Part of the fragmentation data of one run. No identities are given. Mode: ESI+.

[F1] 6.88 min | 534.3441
248.1281,1;
316.2274,1;
326.2115,6;
344.2222,24;
362.2327,100;
393.2086,1;
411.2209,6;
429.2314,10;
447.2420,26;
465.2528,32;
483.2638,1;
488.2677,1;
493.2478,2;
511.2585,3;
534.3433,15

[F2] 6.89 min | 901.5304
91.9226,4;
95.0599,2;
208.9864,2;
240.2138,1;
246.9524,1;
288.7474,1;
387.2217,3;
393.2115,5;
399.2220,2;
405.2322,2;
411.2204,19;
417.2312,2;
429.2310,35;
441.4048,1;
447.1786,4;
447.2421,100;
447.2888,2;
447.3067,2;
465.1852,3;
465.2530,99;
465.3047,1;
465.3224,2;
483.2656,3;
488.2704,4;
493.2510,2;
511.2570,5;
813.5914,2;
817.7628,2;
855.5302,46;
873.5323,6

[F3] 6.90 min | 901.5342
91.0989,2;
91.9243,3;
95.0595,3;
114.0777,2;
127.0438,2;
393.2095,5;
411.2209,24;
429.2319,37;
434.2422,2;
435.2414,2;
447.1779,3;
447.2420,94;
465.2531,100;
483.2645,5;
488.2693,3;
511.2561,6;
518.5131,2;
576.4730,3;
689.3541,2;
855.5312,54;
873.5297,7

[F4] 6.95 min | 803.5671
81.0706,1;
95.0865,1;
105.0706,1;
107.0861,2;
109.1017,1;
119.0863,2;
121.1026,1;
131.0865,1;
133.1014,1;
135.1174,1;
145.1012,1;
147.1175,2;
159.1172,5;
161.1338,3;
171.1179,3;
173.1334,1;
183.1183,1;
185.1341,2;
193.1229,1;
199.1491,3;
213.1278,4;
213.1640,5;
231.1396,3;
233.1554,2;
245.1543,2;
247.1698,2;
259.1716,1;
279.2113,3;
281.2263,7;
305.2270,3;
323.2374,12;
341.2480,100;
355.2636,8;
359.2583,26;
373.2755,3;
377.2719,1

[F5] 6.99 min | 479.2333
105.1406,3;
149.0965,13;
304.0930,3;
315.1653,2;
379.1934,8;
397.2050,47;
415.2161,83;
415.2622,2;
415.2721,3;
420.0268,3;
433.2262,64;
443.3268,3;
451.2370,100;
461.3376,38;
469.2484,13;
479.2317,90

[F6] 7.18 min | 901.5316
95.0597,5;
211.7838,3;
317.3571,3;
385.7936,3;
403.0536,3;
411.2190,7;
429.2317,20;
447.2418,69;
465.2529,100;
483.2638,10;
493.2497,6;
511.2570,11;
855.5309,86

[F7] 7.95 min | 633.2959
143.8828,3;
224.0600,15;
225.9999,3;
240.0543,10;
242.0706,5;
254.0693,5;
293.8473,4;
310.3868,5;
329.1174,25;
331.1320,9;
341.1181,4;
343.1317,5;
347.1281,100;
349.1437,70;
359.1272,10;
365.1378,20;
367.1542,15;
370.1485,5;
385.1418,5;
454.2023,10;
508.2138,36;
510.2241,7;
633.2948,55

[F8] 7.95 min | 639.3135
91.9235,2;
202.0839,2;
210.0520,4;
211.0584,6;
212.0659,27;
224.0660,100;
233.8799,2;
276.3048,2;
313.1528,19;
315.1675,12;
335.1343,89;
337.1499,28;
347.1346,31;
349.1497,2;
389.1481,2;
512.2293,3;
514.2355,2;
619.3016,5;
626.9928,2;
639.3116,31

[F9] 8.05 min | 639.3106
161.0168,3;
207.1754,3;
210.0497,4;
211.0582,7;
212.0660,23;
224.0660,100;
247.0632,3;
255.9892,4;
313.1534,19;
315.1678,10;
333.7619,3;
335.1342,95;
337.1491,32;
347.1339,30;
349.1463,5;
354.9430,3;
366.8787,4;
435.2490,8;
493.6885,4;
512.2400,4;
514.2396,4;
587.7228,3;
619.3094,4;
639.3141,46

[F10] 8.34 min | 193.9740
107.0573,13;
111.9686,29;
130.0172,70;
135.0444,100;
141.9698,22;
152.9474,37;
153.0415,18;
170.9576,64;
170.9723,27

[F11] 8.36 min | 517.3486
170.8926,2;
315.1942,2;
430.2334,4;
435.3679,2;
445.1913,2;
448.2449,13;
466.2557,10;
499.3394,10;
517.3509,100

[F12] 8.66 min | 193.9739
102.0223,13;
111.9690,26;
130.0173,28;
135.0442,100;
141.9716,17;
152.9480,35;
170.9585,49;
170.9726,17

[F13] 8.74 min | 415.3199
81.0706,16;
83.0861,5;
91.0546,5;
93.0704,14;
95.0862,28;
105.0704,9;
107.0860,17;
109.1016,16;
115.0395,10;
119.0859,100;
121.1013,14;
129.0549,6;
131.0859,6;
133.1015,15;
135.1168,19;
147.1173,23;
149.1325,18;
159.1171,9;
161.1323,21;
163.1485,13;
173.1327,8;
175.1485,16;
187.1482,7;
189.1634,17;
201.1639,16;
203.1796,15;
215.1794,20;
229.1954,6;
243.2103,6;
251.1643,6;
257.2267,11;
305.2111,8;
319.2271,8;
333.2420,8;
397.3104,11;
415.3159,73

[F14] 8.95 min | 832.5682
81.0708,2;
89.0924,1;
95.0862,2;
123.1172,1;
155.0104,3;
183.9696,1;
198.0535,2;
216.0638,2;
230.9034,1;
268.2640,4;
299.2085,2;
299.2582,100;
379.2230,5;
422.2671,26;
438.2673,1;
440.2190,2;
440.2777,35;
689.5888,1

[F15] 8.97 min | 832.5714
83.0861,3;
109.1019,3;
111.1173,3;
213.0960,3;
223.7935,3;
268.2634,6;
299.2302,2;
299.2584,100;
355.2630,4;
379.2239,5;
422.2657,28;
440.2770,43;
478.7022,3;
532.5184,3

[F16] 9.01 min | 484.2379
88.0401,3;
106.0505,2;
124.9380,6;
155.0105,3;
167.9800,25;
185.9910,2;
216.9845,2;
290.2140,1;
299.2579,11;
389.8202,1;
398.3890,2;
423.1887,100;
438.2676,27;
441.1955,3;
484.2421,40

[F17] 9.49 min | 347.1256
80.9488,8;
124.9961,7;
197.1345,5;
246.0193,6;
253.1964,6;
299.2022,11;
347.1265,100

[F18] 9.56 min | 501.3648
80.9677,1;
187.0366,4;
277.1209,1;
284.0373,1;
322.9369,1;
337.2715,18;
367.9842,1;
427.0953,1;
483.3464,7;
501.3630,100

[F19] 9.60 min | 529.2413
89.0609,1;
124.9379,4;
151.0750,2;
198.9745,65;
214.9904,2;
216.9865,2;
234.9969,1;
324.8922,1;
434.5268,1;
437.2044,100;
437.2515,1;
437.2686,1;
467.3412,1;
511.2408,2;
529.2372,10

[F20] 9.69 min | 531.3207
118.1152,2;
189.2001,2;
207.0749,2;
310.3346,2;
310.3652,2;
365.2269,2;
430.2748,13;
455.2700,9;
487.2976,11;
503.2958,2;
531.3209,100

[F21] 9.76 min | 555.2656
90.0020,2;
90.0240,2;
90.9772,2;
120.0034,2;
124.9381,2;
142.0268,2;
198.9746,77;
444.9336,2;
463.2203,100;
478.0882,4;
487.3763,20;
509.3640,9;
537.2566,3;
555.2659,39

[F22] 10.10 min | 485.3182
187.0369,79;
313.2748,1;
321.2768,100;
485.3242,87

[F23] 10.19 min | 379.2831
81.0706,22;
85.0657,6;
91.0547,10;
93.0704,18;
95.0861,12;
105.0703,14;
107.0855,6;
117.0704,9;
119.0859,11;
121.1017,18;
131.0856,11;
133.1015,15;
135.0806,9;
135.1167,8;
137.1329,6;
143.0858,6;
145.1015,8;
149.0963,7;
157.1011,6;
161.1324,12;
163.1484,5;
171.1172,18;
173.1323,6;
175.1485,9;
185.1321,11;
189.1278,6;
189.1635,7;
199.1491,7;
201.1626,7;
203.1437,7;
203.1800,19;
259.2059,8;
259.2413,9;
269.2271,36;
287.2366,51;
379.2823,100

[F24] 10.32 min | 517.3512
78.0978,2;
81.0704,3;
86.9434,3;
213.8831,3;
219.0638,5;
321.2773,15;
440.8289,3;
484.3554,23;
497.4372,4;
499.3367,25;
517.3510,100

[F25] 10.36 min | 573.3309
76.9710,2;
77.9044,2;
93.0704,2;
120.9666,20;
138.0520,2;
158.0255,3;
164.0086,32;
175.1958,1;
200.9504,2;
205.0592,2;
218.9693,2;
242.0456,3;
267.0953,5;
283.0687,2;
299.0681,3;
301.0840,9;
529.3046,4;
532.3584,2;
573.3315,100

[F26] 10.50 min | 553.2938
90.9776,3;
91.9250,3;
104.1078,4;
143.8751,2;
184.0741,2;
193.0377,2;
234.2190,2;
280.1652,2;
286.6896,2;
349.2114,24;
485.3605,43;
553.2938,100

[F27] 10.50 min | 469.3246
96.0845,1;
105.0357,1;
109.0248,1;
128.9534,1;
146.0604,2;
155.0110,1;
159.0924,5;
187.0369,3;
188.0449,1;
188.0707,13;
205.0968,4;
317.2113,1;
342.8290,1;
423.3355,1;
425.2804,1;
425.3393,47;
425.3995,1;
443.3499,48;
451.3181,7;
469.3206,100

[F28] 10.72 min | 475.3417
81.0705,86;
83.0862,55;
93.0704,31;
95.0861,100;
97.1018,54;
107.0860,35;
109.1017,80;
111.1173,33;
121.1016,34;
123.1171,51;
135.1172,43;
137.0597,45;
137.1323,28;
139.0756,49;
147.1168,20;
149.0965,21;
149.1328,31;
151.0755,23;
163.1484,22;
165.0912,94;
167.0703,45;
177.0910,38;
177.1638,17;
191.1072,22;
203.1064,36;
205.1227,34;
217.1230,21;
229.1222,22;
231.1392,26;
249.2573,18;
401.3403,21;
411.3274,37;
429.3365,43;
439.3210,42;
457.3303,50;
475.3349,60

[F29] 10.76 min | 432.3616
81.0706,1;
83.0861,1;
95.0861,2;
109.1016,2;
122.0730,1;
123.0809,1;
149.0959,1;
150.0677,14;
151.0755,51;
152.0835,5;
164.0833,12;
165.0912,21;
166.0945,1;
175.0756,2;
177.0911,2;
189.0913,2;
191.1068,19;
203.1069,1;
205.1224,4;
231.1382,1;
400.2967,3;
414.3495,100;
414.3896,2

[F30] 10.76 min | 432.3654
81.0706,1;
95.0861,2;
109.1016,2;
122.0729,1;
123.0807,1;
136.0884,1;
149.0962,1;
150.0677,16;
151.0755,54;
152.0834,6;
164.0834,13;
165.0912,22;
166.0947,2;
175.0755,2;
177.0911,2;
189.0912,3;
191.1068,19;
203.1067,1;
205.1225,4;
372.3013,1;
400.2968,4;
414.3495,100;
414.3967,2

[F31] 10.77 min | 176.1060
82.0532,8;
93.0453,4;
94.0531,14;
95.0609,4;
96.0450,1;
108.0687,5;
109.0401,2;
120.0559,1;
134.0715,44;
135.0793,100;
136.0745,2;
136.0867,1;
153.0898,4;
161.0823,2;
176.1059,42

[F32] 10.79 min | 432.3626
81.0707,1;
83.0860,1;
95.0860,3;
109.1016,2;
122.0731,3;
123.0810,2;
135.0806,1;
137.0597,1;
138.0679,1;
150.0678,28;
151.0756,100;
152.0836,11;
163.0749,1;
163.1118,1;
164.0834,11;
165.0913,13;
166.0946,1;
175.0754,3;
177.0913,4;
178.0951,1;
189.0917,2;
191.1069,35;
205.1227,5;
206.1268,2;
400.2992,2;
414.3050,1;
414.3496,71;
432.3622,92

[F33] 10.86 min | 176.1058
82.0532,7;
93.0453,4;
94.0531,15;
95.0609,4;
96.0450,1;
108.0686,5;
109.0401,2;
120.0559,2;
134.0715,45;
135.0792,100;
136.0745,2;
136.0868,1;
153.0897,3;
161.0823,2;
176.1059,41

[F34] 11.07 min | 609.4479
81.0705,2;
88.8621,1;
91.9235,3;
187.1100,2;
187.8880,1;
197.0815,2;
201.1260,3;
217.1201,4;
231.1352,8;
257.1881,2;
273.1459,4;
287.1625,5;
316.2019,16;
330.2174,24;
340.7661,2;
609.4509,100

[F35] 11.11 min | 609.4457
81.0711,2;
84.8802,2;
95.0861,3;
96.0890,2;
180.1126,3;
187.1098,3;
191.1048,2;
201.1259,3;
217.1204,5;
231.1358,4;
259.1328,2;
273.1474,4;
287.1621,3;
310.3285,3;
316.2012,16;
330.2163,23;
606.2607,2;
609.4496,100

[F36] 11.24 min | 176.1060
82.0532,6;
93.0453,4;
94.0531,15;
95.0609,3;
96.0450,1;
108.0687,4;
109.0401,2;
120.0560,1;
134.0715,45;
135.0793,100;
136.0745,2;
153.0898,4;
161.0822,2;
176.1059,41

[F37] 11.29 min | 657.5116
195.1002,3;
206.0167,2;
235.1306,12;
331.2258,3;
392.1447,2;
445.3661,13;
485.3956,7;
517.3846,3;
557.4168,6;
565.4601,2;
657.5101,100

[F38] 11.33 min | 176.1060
82.0532,6;
93.0453,4;
94.0531,15;
95.0609,4;
96.0449,1;
108.0686,5;
109.0401,2;
120.0559,1;
134.0715,47;
135.0792,100;
136.0744,2;
136.0868,1;
153.0897,3;
161.0823,1;
176.1059,40

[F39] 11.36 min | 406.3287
184.8879,4;
307.0215,3;
329.0184,5;
360.3242,70;
406.3294,100

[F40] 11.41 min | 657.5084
91.9246,1;
235.1308,11;
258.0617,1;
274.1556,1;
400.0615,1;
443.3531,1;
445.3665,12;
445.4218,1;
463.3492,1;
473.3652,1;
485.3992,3;
517.3868,10;
537.8275,1;
557.4125,5;
565.4650,2;
584.0626,1;
657.5079,100

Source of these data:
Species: Mus musculus
MS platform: Q Exactive
Study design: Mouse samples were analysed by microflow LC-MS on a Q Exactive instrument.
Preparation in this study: Microflow LC on a Q Exactive.
Method: microflow LC, Q Exactive
Data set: 07192021 samples QE data
